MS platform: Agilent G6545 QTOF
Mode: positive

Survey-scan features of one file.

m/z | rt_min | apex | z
332.106 | 6.78 | 5.0e3 | 1
237.108 | 6.78 | 4.2e3 | -
419.305 | 6.78 | 4.0e3 | -
346.161 | 6.78 | 3.9e3 | -
228.121 | 6.78 | 3.9e3 | 2
178.586 | 6.78 | 3.3e3 | -
200.120 | 6.79 | 1.3e4 | 1
214.596 | 6.79 | 7.5e3 | -
209.607 | 6.79 | 6.9e3 | -
345.114 | 6.79 | 6.7e3 | -
466.156 | 6.79 | 5.9e3 | 1
199.592 | 6.79 | 4.1e3 | -
416.217 | 6.79 | 1.7e4 | -
466.229 | 6.79 | 1.0e4 | -
528.199 | 6.79 | 4.4e3 | 1
472.184 | 6.79 | 3.8e3 | 1
603.520 | 6.79 | 2.9e3 | 1
544.171 | 6.79 | 2.9e3 | -
228.269 | 6.80 | 7.2e3 | 1
407.302 | 6.80 | 5.6e3 | -
606.142 | 6.80 | 3.8e3 | 1
450.184 | 6.80 | 2.8e3 | -
423.324 | 6.81 | 1.3e4 | 1
462.341 | 6.81 | 3.0e3 | -
746.579 | 6.82 | 9.9e3 | 1
258.131 | 6.82 | 7.4e3 | 2
209.190 | 6.83 | 7.7e3 | 1
418.307 | 6.83 | 6.2e3 | -
483.219 | 6.84 | 3.7e3 | 1
464.359 | 6.85 | 6.3e3 | -
300.289 | 6.85 | 2.8e3 | -
387.194 | 6.88 | 1.0e4 | 1
784.428 | 6.88 | 3.2e3 | 1
409.176 | 6.89 | 7.8e3 | 1
130.009 | 6.90 | 5.6e3 | -
367.369 | 6.90 | 4.5e3 | 1
342.373 | 6.90 | 3.6e3 | 1
214.917 | 6.91 | 4.3e3 | -
143.040 | 6.92 | 7.8e3 | -
242.285 | 6.93 | 1.2e4 | 1
374.327 | 6.93 | 5.8e3 | 1
406.271 | 6.93 | 3.5e3 | -
109.944 | 6.93 | 1.2e4 | -
230.890 | 6.93 | 5.7e3 | -
428.252 | 6.93 | 5.4e3 | 1
120.969 | 6.94 | 4.9e3 | -
172.087 | 6.95 | 1.6e4 | -
274.274 | 6.95 | 4.1e3 | -
143.997 | 6.97 | 1.8e4 | -
125.986 | 6.97 | 1.4e4 | -
440.286 | 6.97 | 8.6e3 | 1
158.962 | 6.97 | 8.1e3 | -
445.241 | 6.97 | 6.0e3 | 1
117.935 | 6.98 | 3.3e3 | -
115.979 | 6.99 | 5.0e3 | -
335.259 | 6.99 | 3.6e3 | -
206.154 | 6.99 | 3.1e3 | -
256.300 | 7.00 | 1.3e4 | 1
476.278 | 7.00 | 1.2e4 | 1
458.342 | 7.00 | 4.8e3 | 1
101.950 | 7.00 | 3.0e3 | -
310.236 | 7.01 | 5.7e3 | -
131.930 | 7.01 | 4.5e3 | -
396.226 | 7.02 | 1.6e4 | -
432.297 | 7.02 | 5.5e3 | 1
419.303 | 7.02 | 2.9e3 | 1
374.244 | 7.03 | 1.9e4 | 1
288.254 | 7.03 | 1.4e4 | -
503.312 | 7.03 | 3.5e3 | 1
119.086 | 7.03 | 1.2e4 | -
460.270 | 7.03 | 1.1e4 | 1
851.397 | 7.03 | 8.4e3 | 1
284.296 | 7.03 | 3.7e3 | -
281.139 | 7.03 | 3.1e3 | -
812.444 | 7.03 | 3.0e3 | 1
518.325 | 7.04 | 1.7e4 | 1
135.081 | 7.04 | 3.8e3 | -
330.301 | 7.07 | 1.2e4 | 1
342.374 | 7.08 | 3.5e3 | 1
162.974 | 7.08 | 3.0e3 | -
293.209 | 7.09 | 1.8e4 | 1
113.964 | 7.09 | 1.3e4 | -
355.180 | 7.09 | 8.9e3 | 1
105.070 | 7.09 | 7.3e3 | -
125.096 | 7.09 | 3.3e3 | -
309.184 | 7.09 | 2.9e3 | -
107.086 | 7.10 | 1.8e4 | 1
121.101 | 7.10 | 1.6e4 | -
149.133 | 7.10 | 1.4e4 | 1
109.101 | 7.10 | 1.1e4 | 1
100.991 | 7.10 | 5.2e3 | -
151.148 | 7.10 | 4.5e3 | -
120.092 | 7.10 | 4.2e3 | -
111.081 | 7.10 | 2.8e3 | -
145.017 | 7.10 | 2.8e3 | -
153.128 | 7.11 | 1.6e4 | 1
373.306 | 7.11 | 1.6e4 | 1
399.206 | 7.11 | 3.1e3 | 1
123.117 | 7.11 | 2.8e3 | -
253.162 | 7.13 | 3.1e3 | -
599.410 | 7.13 | 1.2e4 | 1
327.337 | 7.15 | 3.8e3 | -
270.316 | 7.16 | 3.6e3 | 1
518.324 | 7.17 | 9.7e3 | 1
370.256 | 7.17 | 2.8e3 | 2
161.050 | 7.18 | 3.5e3 | -
390.276 | 7.19 | 1.8e4 | 1
407.302 | 7.19 | 1.5e4 | 1
435.327 | 7.19 | 1.3e4 | 1
448.329 | 7.19 | 1.3e4 | 1
397.235 | 7.19 | 9.1e3 | -
404.337 | 7.19 | 6.4e3 | 1
417.333 | 7.19 | 4.8e3 | -
341.269 | 7.19 | 3.2e3 | 1
151.097 | 7.20 | 4.4e3 | -
428.232 | 7.20 | 3.3e3 | 1
300.290 | 7.22 | 9.8e3 | 1
110.009 | 7.22 | 5.7e3 | -
200.201 | 7.22 | 3.9e3 | -
196.170 | 7.23 | 1.9e4 | 1
154.159 | 7.23 | 7.7e3 | 1
543.126 | 7.23 | 3.6e3 | 1
137.133 | 7.23 | 3.3e3 | -
159.969 | 7.24 | 1.0e4 | -
517.173 | 7.24 | 7.8e3 | 1
213.149 | 7.25 | 4.4e3 | -
181.123 | 7.25 | 3.0e3 | -
318.240 | 7.26 | 3.6e3 | 1
139.964 | 7.27 | 2.9e3 | -
128.019 | 7.27 | 6.2e3 | -
330.337 | 7.28 | 1.8e4 | 1
346.332 | 7.28 | 7.2e3 | 1
170.097 | 7.28 | 4.9e3 | -
186.008 | 7.28 | 4.5e3 | -
120.982 | 7.30 | 7.6e3 | -
537.405 | 7.31 | 2.8e3 | 1
340.358 | 7.32 | 3.7e3 | -
432.203 | 7.32 | 6.3e3 | 1
286.311 | 7.32 | 4.9e3 | 1
427.248 | 7.33 | 3.4e3 | 1
410.221 | 7.33 | 3.2e3 | -
316.300 | 7.35 | 4.1e3 | -
242.284 | 7.36 | 1.5e4 | 1
179.035 | 7.36 | 5.7e3 | -
337.105 | 7.39 | 1.1e4 | 1
106.957 | 7.39 | 3.1e3 | -
522.257 | 7.40 | 3.2e3 | -
500.275 | 7.41 | 1.6e4 | 1
336.229 | 7.41 | 6.6e3 | -
458.242 | 7.41 | 5.1e3 | 1
532.213 | 7.41 | 3.2e3 | 1
516.241 | 7.41 | 3.2e3 | 1
358.257 | 7.41 | 3.0e3 | 2
258.624 | 7.42 | 2.9e3 | -
363.248 | 7.43 | 3.0e3 | 2
685.225 | 7.44 | 2.8e3 | 1
542.322 | 7.45 | 1.9e4 | 1
104.107 | 7.45 | 9.5e3 | -
184.074 | 7.45 | 6.2e3 | -
279.648 | 7.45 | 5.9e3 | 2
198.186 | 7.45 | 5.5e3 | 1
354.285 | 7.46 | 5.2e3 | 1
359.241 | 7.46 | 4.3e3 | -
258.280 | 7.47 | 5.5e3 | 1
256.300 | 7.49 | 1.5e4 | 1
378.324 | 7.49 | 3.7e3 | 1
573.181 | 7.49 | 3.0e3 | 1
498.328 | 7.50 | 8.1e3 | 1
312.327 | 7.50 | 4.6e3 | 1
717.252 | 7.50 | 4.0e3 | 1
503.283 | 7.51 | 4.2e3 | 1
241.178 | 7.51 | 5.7e3 | 1
219.196 | 7.52 | 5.1e3 | -
391.222 | 7.52 | 3.8e3 | 1
283.263 | 7.54 | 4.1e3 | 1
522.281 | 7.56 | 4.3e3 | 1
279.648 | 7.56 | 3.5e3 | -
332.331 | 7.56 | 1.5e4 | 1
200.201 | 7.56 | 6.0e3 | 1
543.325 | 7.56 | 4.0e3 | -
104.107 | 7.57 | 1.7e4 | 1
537.303 | 7.58 | 7.9e3 | 1
583.414 | 7.58 | 4.0e3 | 1
532.348 | 7.59 | 2.9e3 | 1
270.316 | 7.60 | 1.1e4 | 1
786.515 | 7.61 | 2.9e3 | 1
351.248 | 7.62 | 3.1e3 | 2
789.488 | 7.63 | 7.7e3 | 1
261.145 | 7.63 | 5.5e3 | 1
374.244 | 7.63 | 4.5e3 | 1
413.230 | 7.63 | 2.9e3 | -
491.360 | 7.63 | 2.9e3 | 1
465.308 | 7.63 | 2.7e3 | 1
783.501 | 7.64 | 5.8e3 | 1
286.311 | 7.64 | 5.5e3 | 1
215.605 | 7.64 | 4.5e3 | 2
207.113 | 7.64 | 2.8e3 | -
337.274 | 7.70 | 4.5e3 | 1
619.284 | 7.70 | 3.8e3 | -
363.337 | 7.71 | 6.4e3 | 1
